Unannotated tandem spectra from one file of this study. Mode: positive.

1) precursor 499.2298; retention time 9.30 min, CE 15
{"peakList": [[499.2289, 100], [483.9594, 2], [438.4563, 2], [413.0601, 2], [395.7242, 2], [379.7957, 2], [379.1868, 7], [330.9359, 2], [324.7165, 2], [320.1673, 2], [320.0617, 2], [304.0285, 2], [287.7733, 2], [278.1696, 2], [150.0258, 1], [148.1071, 2], [104.0782, 2], [101.9355, 2], [79.8866, 2], [65.0030, 1]]}

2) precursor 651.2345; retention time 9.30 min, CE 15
{"peakList": [[586.3890, 6], [582.4370, 6], [577.1667, 7], [530.2140, 100], [483.9376, 6], [463.1485, 7], [463.0365, 7], [283.7979, 6], [232.9860, 6], [211.2363, 6], [209.1288, 10], [200.9000, 5], [172.0536, 6], [156.1306, 6], [133.0495, 3], [103.8468, 3], [100.0649, 3], [92.0502, 5], [70.9638, 4], [70.9069, 6], [63.8847, 3]]}

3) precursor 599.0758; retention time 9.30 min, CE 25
{"peakList": [[599.0763, 18], [547.8634, 6], [441.0539, 25], [429.0732, 10], [423.0434, 26], [411.0605, 74], [398.3592, 5], [369.0497, 5], [351.0406, 21], [332.9951, 5], [323.0447, 10], [313.0602, 11], [309.0291, 5], [307.8060, 5], [295.0497, 42], [271.0498, 49], [262.9904, 6], [253.0388, 100], [235.0291, 14], [225.8849, 5], [178.2266, 14], [121.0286, 6]]}

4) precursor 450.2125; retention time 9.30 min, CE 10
{"peakList": [[450.2123, 100]]}

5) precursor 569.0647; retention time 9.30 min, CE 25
{"peakList": [[489.1561, 10], [471.1437, 13], [421.0124, 9], [411.0717, 8], [411.0428, 59], [403.0003, 11], [393.0323, 100], [381.0500, 18], [353.2082, 10], [323.1973, 21], [321.0296, 34], [313.0729, 9], [302.9845, 11], [293.0337, 11], [265.0388, 34], [262.9900, 24], [244.9800, 8], [241.0387, 20], [237.1683, 8], [236.1645, 15], [223.0281, 48], [205.0177, 9]]}

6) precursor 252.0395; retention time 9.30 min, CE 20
{"peakList": [[252.0407, 100], [250.0249, 10], [229.0379, 5], [229.0164, 2], [228.9131, 8], [226.0252, 3], [217.1077, 3], [210.1350, 2], [209.1324, 2], [208.0144, 62], [205.9986, 13], [205.0145, 2], [200.9191, 2], [196.0143, 3], [181.9987, 24], [179.9828, 8], [178.2262, 3], [163.9881, 20], [161.9720, 4], [147.0809, 3], [137.9647, 4], [67.0545, 2]]}

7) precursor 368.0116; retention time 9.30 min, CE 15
{"peakList": [[363.0060, 54], [345.0972, 12], [344.9954, 100], [327.0868, 6], [326.9847, 11], [301.1074, 5], [283.0968, 3], [283.0491, 3], [265.0385, 4], [247.0382, 3], [206.0112, 4], [192.1020, 4]]}

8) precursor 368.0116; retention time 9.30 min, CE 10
{"peakList": [[368.0115, 5], [363.0060, 59], [345.0972, 15], [344.9954, 100], [327.0867, 7], [326.9842, 11], [247.0380, 5], [192.1020, 2]]}

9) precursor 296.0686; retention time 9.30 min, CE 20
{"peakList": [[296.0671, 100], [273.0650, 3], [272.8807, 4], [271.0143, 3], [257.9601, 3], [255.0291, 3], [252.0406, 29], [250.1109, 5], [239.0206, 2], [227.0226, 2], [208.0143, 15], [189.8327, 2], [86.0608, 2], [69.1023, 1], [58.9750, 1]]}

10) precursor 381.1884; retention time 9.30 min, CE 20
{"peakList": [[381.1885, 100], [363.8749, 1], [357.8261, 1], [340.0812, 1], [321.0297, 1], [318.1566, 3], [317.1901, 27], [317.0662, 1], [312.8494, 1], [281.7625, 1], [265.0396, 1], [258.0746, 1], [254.1579, 2], [235.0825, 2], [221.0037, 1], [205.1346, 3], [205.0843, 4], [199.0210, 1], [169.1226, 1], [138.0519, 1], [105.8596, 1], [90.1221, 1]]}

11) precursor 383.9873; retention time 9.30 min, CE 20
{"peakList": [[378.9798, 7], [363.0049, 4], [360.9684, 48], [360.8254, 7], [343.1288, 4], [343.0595, 7], [342.9593, 5], [332.8318, 5], [315.0648, 8], [304.0275, 44], [299.0688, 11], [299.0222, 12], [294.1883, 3], [281.0114, 100], [269.9909, 5], [263.0008, 9], [208.0968, 8], [208.0688, 7], [144.0245, 3], [128.9099, 4], [123.1215, 3], [74.9066, 5]]}

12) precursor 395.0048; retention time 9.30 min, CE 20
{"peakList": [[395.0073, 11], [387.0243, 6], [377.1832, 10], [337.0012, 7], [334.9830, 9], [330.9903, 8], [318.9889, 8], [314.9951, 15], [306.9900, 14], [304.9933, 7], [290.9943, 27], [278.9941, 100], [274.9997, 8], [264.9792, 8], [254.9947, 11], [236.9838, 11], [219.0633, 6], [207.0168, 71], [183.2340, 5], [178.2280, 9], [166.0868, 6], [165.1094, 5]]}

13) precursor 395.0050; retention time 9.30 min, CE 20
{"peakList": [[395.0058, 8], [373.0586, 4], [353.9759, 4], [337.0013, 7], [334.9857, 4], [330.9901, 5], [321.0051, 4], [318.9903, 14], [314.9943, 8], [310.9837, 5], [306.9890, 18], [293.0106, 5], [290.9944, 27], [278.9941, 100], [277.9963, 4], [274.9998, 8], [254.9942, 14], [239.0728, 8], [236.9831, 17], [219.0636, 10], [207.0165, 17], [153.8095, 4]]}

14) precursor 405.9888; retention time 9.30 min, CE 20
{"peakList": [[405.9879, 15], [344.0412, 36], [326.0310, 100], [318.9868, 6], [302.0681, 3], [302.0188, 3], [301.0355, 5], [293.3648, 3], [284.0097, 10], [283.0252, 20], [282.8851, 3], [265.9992, 4], [230.1175, 7], [228.1992, 3], [184.0155, 3], [178.2273, 5], [149.0232, 3], [128.0688, 2], [71.0855, 4], [51.9111, 3]]}

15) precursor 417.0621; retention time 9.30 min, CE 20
{"peakList": [[412.0558, 9], [394.0451, 31], [376.0346, 8], [365.9134, 10], [364.9526, 6], [352.0359, 5], [346.9432, 7], [334.0241, 100], [332.0464, 5], [318.0296, 5], [316.0338, 6], [316.0133, 63], [314.0343, 15], [306.0290, 67], [302.0339, 6], [296.0239, 13], [288.0183, 75], [278.0348, 17], [260.0232, 24], [246.0081, 6], [236.0234, 14], [218.0127, 7]]}

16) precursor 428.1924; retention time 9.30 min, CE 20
{"peakList": [[428.1919, 39], [405.0287, 5], [394.8871, 3], [387.0175, 20], [386.9834, 6], [363.9662, 10], [363.0058, 6], [349.0135, 5], [348.0149, 6], [344.9952, 14], [328.1811, 3], [308.0234, 7], [307.0275, 11], [285.0066, 3], [266.9970, 4], [260.1687, 3], [252.1595, 100], [252.1290, 15], [251.1253, 9], [193.0860, 4], [188.0918, 3], [129.0547, 3]]}

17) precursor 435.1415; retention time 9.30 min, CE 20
{"peakList": [[397.9491, 6], [363.0057, 13], [344.9964, 16], [344.8128, 6], [317.1962, 10], [300.8150, 6], [283.0493, 20], [265.0383, 25], [264.0695, 58], [262.9904, 6], [259.1893, 14], [259.1082, 8], [259.0946, 10], [259.0583, 14], [247.0424, 45], [244.9802, 11], [224.1003, 20], [223.0969, 14], [212.0667, 7], [175.0216, 100], [163.1329, 11], [122.0272, 8]]}

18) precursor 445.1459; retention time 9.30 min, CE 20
{"peakList": [[439.8456, 3], [422.9153, 2], [365.0668, 3], [332.1344, 3], [325.0335, 3], [324.0376, 3], [269.1363, 37], [269.1021, 12], [269.0657, 6], [250.1802, 5], [234.9815, 2], [232.9846, 3], [209.0809, 100], [191.0702, 9], [178.2266, 6], [177.0548, 29], [164.9447, 2], [162.0551, 3], [114.0660, 2], [99.1061, 2], [79.8968, 2], [61.0398, 14]]}

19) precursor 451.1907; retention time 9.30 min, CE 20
{"peakList": [[451.1904, 100], [447.7697, 2], [416.8225, 2], [392.0060, 3], [364.9899, 1], [317.2913, 2], [306.0864, 2], [283.9974, 1], [276.1227, 2], [276.0070, 4], [275.1398, 3], [275.0894, 3], [200.1282, 2], [182.1180, 36], [88.0378, 2], [79.9399, 1], [78.9398, 2], [75.9329, 2]]}

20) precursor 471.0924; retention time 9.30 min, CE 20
{"peakList": [[471.0987, 6], [430.0333, 19], [429.0719, 13], [411.0916, 5], [411.0604, 100], [408.9942, 7], [372.0005, 5], [351.0396, 19], [350.0870, 7], [342.0146, 7], [323.0439, 5], [314.0201, 26], [308.0273, 12], [295.1524, 8], [295.1169, 13], [295.0488, 23], [295.0249, 4], [271.0482, 6], [261.1304, 5], [253.0388, 7], [169.1336, 5], [109.8505, 4]]}

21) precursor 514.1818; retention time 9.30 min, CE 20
{"peakList": [[514.1821, 100], [395.6861, 2], [364.8502, 2], [346.4150, 2], [345.0968, 5], [327.0872, 2], [317.8281, 2], [305.1588, 2], [264.9318, 2], [239.8080, 2], [232.9850, 3], [207.8668, 2], [189.8598, 2], [145.8685, 2], [125.9442, 1], [117.9292, 1], [53.9537, 2]]}

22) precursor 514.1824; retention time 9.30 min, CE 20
{"peakList": [[514.1818, 100], [496.2372, 2], [444.6859, 2], [398.4608, 3], [369.4143, 2], [326.2321, 2], [324.1476, 2], [317.9348, 2], [286.1805, 2], [283.1866, 3], [264.7055, 3], [202.9934, 2], [174.1123, 2], [172.2150, 2], [150.8351, 3], [136.1692, 2], [128.9520, 3], [125.1023, 2], [93.0744, 3], [85.9286, 3], [53.8928, 3]]}

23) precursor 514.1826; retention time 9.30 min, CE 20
{"peakList": [[514.1822, 100], [472.0457, 3], [448.1295, 3], [437.0028, 2], [432.3387, 3], [386.9524, 2], [368.3703, 3], [345.0986, 3], [333.8367, 2], [258.0816, 3], [255.1475, 3], [232.9849, 4], [207.9516, 2], [149.0635, 2], [54.0185, 2]]}

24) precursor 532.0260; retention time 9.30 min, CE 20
{"peakList": [[532.0330, 4], [498.2252, 4], [470.4846, 3], [453.9456, 4], [453.0530, 12], [435.0419, 30], [429.1702, 4], [363.0058, 59], [359.0135, 5], [344.9954, 100], [339.1706, 4], [326.9855, 12], [317.1457, 4], [254.9431, 4], [178.2268, 8], [152.9980, 4], [91.0551, 4], [75.8912, 4], [65.9752, 3], [59.0805, 4]]}

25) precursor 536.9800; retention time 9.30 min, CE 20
{"peakList": [[536.9813, 24], [491.0303, 4], [475.0355, 55], [457.0244, 100], [384.9878, 10], [379.0602, 4], [369.4106, 4], [367.0791, 5], [366.9774, 36], [364.2960, 4], [349.0682, 5], [348.9662, 5], [346.9909, 4], [316.0147, 4], [300.0627, 5], [299.0623, 7], [295.0247, 7], [249.0422, 11], [203.9095, 4], [202.9824, 4], [185.0511, 4], [65.9133, 4]]}

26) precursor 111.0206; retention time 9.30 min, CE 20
{"peakList": [[100.0115, 9], [98.9617, 2], [97.0099, 35], [95.0125, 5], [88.0046, 100], [78.9993, 4], [77.0131, 7], [68.0078, 4]]}

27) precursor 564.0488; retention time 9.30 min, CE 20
{"peakList": [[564.0464, 9], [506.6616, 5], [458.4930, 5], [455.9901, 29], [431.7382, 5], [424.0388, 26], [412.0554, 27], [406.0274, 100], [394.0448, 71], [388.0166, 75], [376.0351, 20], [354.1884, 5], [335.4147, 5], [334.0244, 36], [316.0133, 16], [306.0306, 10], [291.7131, 5], [288.0186, 11], [255.7300, 5], [165.9674, 5], [162.0551, 9], [58.0270, 5]]}

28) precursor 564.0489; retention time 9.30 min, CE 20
{"peakList": [[564.0496, 7], [473.9997, 7], [455.9901, 27], [424.0378, 16], [412.0551, 31], [406.0267, 100], [394.0445, 86], [388.1525, 12], [388.0159, 76], [385.8608, 5], [376.0331, 21], [334.0237, 32], [316.0125, 23], [306.0290, 12], [288.0178, 12], [283.1757, 5], [274.0916, 6], [197.7721, 5], [178.2245, 15], [169.0846, 5], [162.0549, 6], [114.0663, 5]]}

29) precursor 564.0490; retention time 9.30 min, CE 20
{"peakList": [[516.4310, 6], [500.8597, 6], [478.9887, 6], [473.5180, 6], [468.1027, 7], [455.9929, 27], [424.0390, 19], [412.0556, 21], [406.0271, 100], [394.0449, 75], [388.0166, 79], [376.0346, 19], [350.8281, 6], [334.0239, 35], [316.0128, 27], [314.0354, 8], [306.0301, 6], [296.0228, 6], [288.0186, 11], [277.2660, 6], [260.0224, 6], [101.9162, 6]]}

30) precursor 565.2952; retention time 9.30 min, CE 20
{"peakList": [[456.9952, 3], [433.4532, 3], [413.0590, 3], [408.1432, 3], [407.0300, 12], [406.0266, 6], [395.0472, 7], [394.0447, 7], [389.0200, 9], [388.0154, 3], [363.9244, 3], [334.0234, 3], [330.1376, 12], [317.0169, 3], [306.2745, 3], [236.1646, 100], [232.9858, 3], [218.1539, 3], [114.0292, 3], [95.1257, 3]]}

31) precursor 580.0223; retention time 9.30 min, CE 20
{"peakList": [[449.8630, 5], [410.0162, 7], [404.0488, 10], [403.9897, 19], [392.0078, 100], [324.0343, 7], [315.9914, 7], [311.9962, 6], [306.1422, 5], [306.0074, 6], [303.9914, 12], [292.0369, 6], [289.9749, 9], [287.9955, 8], [283.3449, 3], [279.2860, 5], [275.9960, 39], [246.0663, 6], [162.0555, 10], [105.0814, 5], [95.1275, 3], [73.8982, 5]]}

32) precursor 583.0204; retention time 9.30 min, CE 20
{"peakList": [[565.5811, 5], [521.1227, 5], [473.8014, 5], [424.9972, 5], [406.9877, 17], [395.0053, 100], [393.7703, 5], [364.9923, 6], [364.1695, 5], [334.9835, 9], [327.0313, 8], [318.9892, 7], [314.9957, 8], [306.9901, 13], [295.0681, 10], [290.9948, 8], [278.9931, 34], [277.9970, 5], [270.7176, 6], [232.9854, 15], [183.9710, 6], [158.9528, 5]]}

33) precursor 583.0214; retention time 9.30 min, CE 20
{"peakList": [[579.2329, 4], [424.9966, 3], [413.0173, 3], [408.8757, 4], [406.9882, 14], [404.1158, 4], [395.0059, 100], [394.0079, 5], [367.0119, 5], [334.9841, 6], [327.0313, 9], [318.9879, 4], [314.9963, 6], [309.0054, 4], [306.9900, 13], [292.9746, 4], [290.9959, 8], [278.9945, 35], [277.9968, 5], [214.0986, 4], [194.2186, 4], [162.0553, 7]]}

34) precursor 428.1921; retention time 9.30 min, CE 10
{"peakList": [[428.1915, 100], [405.0278, 4], [387.9811, 1], [387.0171, 14], [386.9836, 3], [252.1596, 7], [252.1279, 1]]}

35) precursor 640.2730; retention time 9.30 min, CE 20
{"peakList": [[504.5919, 3], [474.5029, 2], [396.0677, 2], [388.0282, 2], [320.7732, 2], [306.8849, 2], [236.1647, 16], [232.9855, 3], [217.1048, 100]]}

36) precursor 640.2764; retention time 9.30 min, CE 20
{"peakList": [[464.1155, 2], [324.3336, 2], [236.1645, 9], [232.9855, 4], [217.1048, 100]]}

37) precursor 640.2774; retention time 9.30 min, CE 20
{"peakList": [[577.8707, 3], [574.1943, 3], [464.1176, 5], [418.8564, 3], [405.0112, 2], [392.0099, 4], [352.7269, 3], [323.1611, 3], [251.1670, 3], [236.1655, 14], [232.9850, 4], [217.1052, 100], [204.9207, 3], [178.2152, 7], [162.0555, 3], [118.0706, 3], [102.8581, 3]]}

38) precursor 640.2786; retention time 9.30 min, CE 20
{"peakList": [[538.7054, 4], [528.6924, 3], [469.3348, 3], [439.2575, 3], [341.2227, 3], [276.0078, 3], [236.1651, 13], [232.9872, 3], [225.1054, 4], [222.2493, 3], [217.1052, 100], [164.1553, 3], [152.1862, 3], [134.1751, 3], [129.8407, 3], [94.0075, 4], [93.0418, 3], [71.8951, 3]]}

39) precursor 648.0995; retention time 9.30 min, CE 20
{"peakList": [[551.0295, 4], [490.0716, 3], [482.9715, 2], [472.0551, 3], [360.0694, 66], [351.3513, 3], [338.0871, 100], [266.1264, 2], [242.8315, 3], [232.9863, 6], [211.9465, 2], [197.0735, 2], [184.0370, 35], [162.0549, 19], [151.9983, 3]]}

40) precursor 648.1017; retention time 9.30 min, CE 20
{"peakList": [[623.8445, 5], [540.8127, 4], [472.0609, 6], [443.1476, 5], [417.2136, 7], [402.7765, 5], [383.2567, 6], [360.0702, 89], [338.0878, 100], [283.7353, 6], [201.8922, 4], [184.0375, 41], [162.0553, 19], [87.9054, 3]]}

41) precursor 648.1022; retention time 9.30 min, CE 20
{"peakList": [[626.2490, 5], [618.9884, 4], [610.4881, 5], [573.6068, 4], [568.1475, 5], [562.0726, 5], [539.3376, 5], [484.0281, 4], [451.0151, 5], [417.7926, 4], [374.8611, 5], [360.0703, 65], [338.0879, 100], [338.0646, 7], [331.7492, 4], [232.9853, 5], [223.9637, 5], [184.0375, 30], [178.2256, 20], [162.0555, 18], [142.9700, 3], [124.1022, 5]]}

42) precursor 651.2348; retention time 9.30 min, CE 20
{"peakList": [[647.5701, 5], [638.8628, 4], [530.2144, 100], [441.6776, 3], [430.6582, 4], [412.2682, 4], [372.4614, 4], [355.6573, 4], [354.1819, 11], [330.1489, 4], [322.0923, 5], [232.9861, 9], [209.1291, 10], [192.1808, 3], [178.0549, 3], [160.0536, 2], [129.0432, 4], [76.9222, 4]]}

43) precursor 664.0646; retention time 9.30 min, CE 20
{"peakList": [[654.2739, 4], [626.4413, 6], [598.1913, 5], [584.1113, 11], [510.1452, 4], [506.0437, 23], [488.1356, 5], [488.0334, 100], [455.9924, 10], [426.0886, 8], [408.0762, 7], [394.0476, 5], [345.0964, 4], [344.9967, 6], [332.0482, 5], [309.9845, 4], [271.9410, 4], [267.1662, 4], [237.2908, 5], [232.9854, 6], [178.2270, 7], [129.0519, 4]]}

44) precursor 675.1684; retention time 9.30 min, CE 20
{"peakList": [[632.2635, 5], [496.4745, 5], [429.1132, 2], [421.1209, 5], [365.8138, 4], [338.0879, 100], [314.1635, 2], [199.1896, 3], [180.7826, 4], [175.8426, 5], [173.2255, 2], [162.0554, 24], [127.8642, 4], [94.1169, 5], [75.9477, 2], [75.0249, 4], [55.9437, 3]]}

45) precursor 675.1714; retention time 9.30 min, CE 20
{"peakList": [[648.6200, 5], [638.4451, 6], [637.2598, 6], [628.4186, 5], [614.0679, 5], [587.5531, 5], [570.4625, 5], [543.6874, 6], [494.3927, 6], [454.0199, 6], [453.7790, 3], [361.4357, 5], [358.3120, 5], [338.0878, 100], [191.0534, 3], [189.8168, 5], [162.0555, 28], [156.1357, 3], [86.0956, 3], [80.8829, 3]]}

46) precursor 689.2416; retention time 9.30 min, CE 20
{"peakList": [[517.1943, 13], [508.1690, 15], [490.1570, 5], [451.1457, 8], [406.9614, 5], [354.1299, 100], [336.1197, 37], [318.1099, 6], [308.1246, 15], [291.0979, 10], [290.1143, 13], [245.9247, 5], [232.9852, 10], [182.0812, 19], [179.8770, 5], [178.2244, 15], [165.9650, 5], [162.0548, 5], [156.1651, 6], [148.1688, 5], [136.0760, 42], [69.9565, 5]]}

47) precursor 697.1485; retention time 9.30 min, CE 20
{"peakList": [[521.1046, 3], [363.0824, 3], [360.0691, 100], [345.0732, 2], [184.0370, 91], [162.0549, 3]]}

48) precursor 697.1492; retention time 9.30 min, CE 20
{"peakList": [[655.7556, 3], [609.7562, 4], [550.0767, 4], [532.6465, 4], [475.0305, 4], [421.9901, 5], [360.0697, 100], [353.8056, 3], [349.8597, 4], [331.9766, 4], [245.9773, 4], [231.8808, 3], [196.0686, 4], [184.0373, 93], [137.8585, 2], [135.0131, 4], [52.0508, 2]]}

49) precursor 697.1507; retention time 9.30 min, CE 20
{"peakList": [[680.2355, 3], [628.7623, 3], [606.0328, 3], [599.7084, 3], [521.1066, 4], [363.0840, 5], [360.0700, 100], [344.2045, 3], [328.0325, 3], [320.1506, 3], [251.1116, 3], [219.1677, 3], [208.7538, 3], [184.0375, 87], [177.1370, 3], [162.0558, 3], [141.1426, 3], [96.0087, 3], [87.9682, 3], [86.1127, 3], [82.1128, 3], [71.9049, 3]]}

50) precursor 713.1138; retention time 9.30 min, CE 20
{"peakList": [[659.9464, 4], [578.1093, 6], [555.0923, 23], [537.0819, 100], [519.0718, 5], [477.0617, 9], [449.0656, 7], [421.0717, 14], [412.0565, 5], [403.1565, 4], [402.0759, 6], [397.0711, 4], [394.0455, 19], [379.0601, 60], [376.0337, 28], [361.0495, 8], [334.0237, 41], [332.0437, 5], [318.0289, 4], [314.0332, 4], [306.0283, 8], [288.9597, 4]]}

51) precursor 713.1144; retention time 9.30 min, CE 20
{"peakList": [[555.0933, 11], [537.0831, 100], [519.0721, 4], [489.3569, 3], [477.0626, 6], [449.0659, 6], [421.0726, 4], [407.0572, 5], [402.4072, 3], [394.0456, 10], [379.0605, 21], [376.0345, 28], [361.0501, 23], [358.0253, 3], [334.0243, 18], [316.0129, 16], [314.0353, 3], [306.0293, 6], [288.0186, 5], [272.0229, 3], [232.9863, 4], [97.1018, 3]]}

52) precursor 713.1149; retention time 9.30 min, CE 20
{"peakList": [[555.0932, 9], [537.1319, 3], [537.0832, 100], [519.0726, 5], [477.0621, 9], [455.0989, 3], [449.0665, 4], [445.0667, 3], [421.0720, 8], [416.8800, 3], [407.0563, 3], [394.0461, 11], [379.0607, 25], [376.0353, 26], [361.0502, 24], [358.0222, 5], [340.0149, 5], [334.0241, 23], [316.0123, 12], [306.0301, 5], [288.0190, 6], [256.8879, 3]]}

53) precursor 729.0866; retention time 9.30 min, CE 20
{"peakList": [[583.2385, 4], [545.2346, 4], [524.2758, 3], [377.0230, 100], [338.0876, 23], [284.3195, 4], [232.9858, 5], [227.7610, 2], [162.0555, 11], [63.0139, 4]]}

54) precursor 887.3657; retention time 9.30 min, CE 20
{"peakList": [[799.2457, 4], [757.7926, 4], [596.2701, 100], [434.2177, 33], [351.0164, 2], [292.1018, 7], [285.0855, 5], [274.0923, 20], [269.2022, 4], [258.1853, 94], [232.9855, 16], [149.1513, 4], [123.9393, 2]]}

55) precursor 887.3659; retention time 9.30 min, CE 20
{"peakList": [[865.9878, 3], [781.2864, 3], [719.5429, 3], [633.1027, 3], [596.2704, 100], [470.3174, 3], [434.2175, 34], [350.3006, 3], [322.9989, 3], [317.7336, 3], [298.2772, 3], [295.9504, 3], [292.1031, 9], [281.8370, 3], [274.0920, 24], [258.1855, 97], [238.8637, 2], [232.9855, 7], [196.0629, 3], [191.8182, 3], [143.0988, 3], [89.1101, 3]]}

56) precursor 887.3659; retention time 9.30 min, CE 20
{"peakList": [[801.8677, 4], [754.7801, 4], [596.2706, 96], [562.4888, 4], [527.8543, 4], [519.7914, 4], [434.2182, 25], [430.8654, 4], [297.8421, 5], [292.1033, 7], [274.0923, 21], [258.1854, 100], [232.9857, 14], [223.7722, 4], [107.1477, 3], [95.8757, 3], [84.9550, 2], [75.9881, 2], [65.0149, 2], [57.9818, 4]]}

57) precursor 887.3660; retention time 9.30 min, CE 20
{"peakList": [[618.3840, 3], [596.2702, 100], [582.8837, 4], [557.1487, 4], [543.0956, 3], [491.6837, 3], [463.9613, 4], [461.8331, 4], [434.2178, 30], [426.7206, 3], [423.1586, 4], [336.7086, 3], [292.1045, 4], [285.7708, 3], [283.2878, 4], [274.0930, 21], [258.1855, 93], [232.9850, 15], [222.2320, 3], [190.0517, 4], [168.8578, 3], [56.0372, 3]]}

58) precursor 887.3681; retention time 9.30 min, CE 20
{"peakList": [[861.7227, 6], [776.0342, 7], [754.8317, 8], [596.2712, 88], [441.1090, 5], [434.2187, 24], [412.3874, 7], [378.6602, 7], [346.0769, 7], [292.1027, 10], [274.0931, 25], [258.1857, 100], [248.8548, 6], [232.9864, 8], [211.8301, 6], [165.0878, 6], [74.9542, 6]]}

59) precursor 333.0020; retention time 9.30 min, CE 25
{"peakList": [[333.0013, 18], [309.9010, 3], [291.0752, 4], [287.0979, 3], [273.0644, 7], [253.0446, 100], [236.0087, 5], [230.0286, 5], [178.2270, 3], [176.0655, 3], [157.0858, 3], [157.0316, 4]]}

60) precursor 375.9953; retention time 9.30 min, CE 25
{"peakList": [[351.9842, 23], [333.9735, 100], [315.9628, 19], [309.1807, 2], [288.0221, 20], [272.0272, 3], [270.0115, 13], [254.0166, 3]]}

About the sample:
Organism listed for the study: Homo sapiens
Project: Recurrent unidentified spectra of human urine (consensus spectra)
